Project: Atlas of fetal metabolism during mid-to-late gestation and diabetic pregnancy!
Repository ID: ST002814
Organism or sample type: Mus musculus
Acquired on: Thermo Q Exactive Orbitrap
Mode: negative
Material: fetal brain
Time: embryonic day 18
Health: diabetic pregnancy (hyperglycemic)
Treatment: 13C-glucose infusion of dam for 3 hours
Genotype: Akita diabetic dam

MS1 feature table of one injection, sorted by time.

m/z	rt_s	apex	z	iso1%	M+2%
689.6341	1036	1.5e4	-	-	-
582.6906	1039	3.4e4	-	-	-
682.6469	1039	2.3e4	-	-	-
878.4977	1039	2.1e4	-	-	-
95.0033	1039	1.9e4	-	-	-
680.6488	1043	4.5e4	-	-	-
618.6480	1043	4.4e4	-	-	-
105.9345	1043	2.3e4	-	-	-
426.8073	1043	2.3e4	-	-	-
539.7321	1043	2.0e4	-	-	-
609.6864	1043	1.9e4	-	-	-
72.9767	1043	1.4e4	-	-	-
840.5404	1046	2.2e4	-	-	-
550.7234	1046	1.9e4	-	-	-
562.7125	1046	1.8e4	-	-	-
522.7267	1046	1.3e4	-	-	-
566.6973	1053	1.5e4	-	-	-
614.6380	1057	1.9e4	-	-	-
116.9764	1057	1.8e4	-	-	-
125.9585	1057	1.6e4	-	-	-
736.6411	1057	1.3e4	-	-	-
540.7255	1057	1.2e4	-	-	-
184.9515	1060	2.0e4	-	-	-
117.9534	1060	1.7e4	-	-	-
182.9551	1064	5.8e4	-	-	-
184.9534	1064	2.0e4	-	-	-
270.8482	1064	1.3e4	-	-	-
182.8992	1067	7.1e4	-	-	-
116.9263	1067	5.4e4	-	-	-
314.8504	1067	3.4e4	-	-	-
498.7360	1067	2.1e4	-	-	-
470.7602	1067	2.1e4	-	-	-
392.7735	1067	2.0e4	-	-	-
514.7084	1067	1.6e4	-	-	-
354.8184	1067	1.3e4	-	-	-
508.7158	1067	1.3e4	-	-	-
184.8945	1071	3.5e4	-	-	-
370.8042	1071	2.3e4	-	-	-
336.8081	1071	2.3e4	-	-	-
396.7953	1071	2.1e4	-	-	-
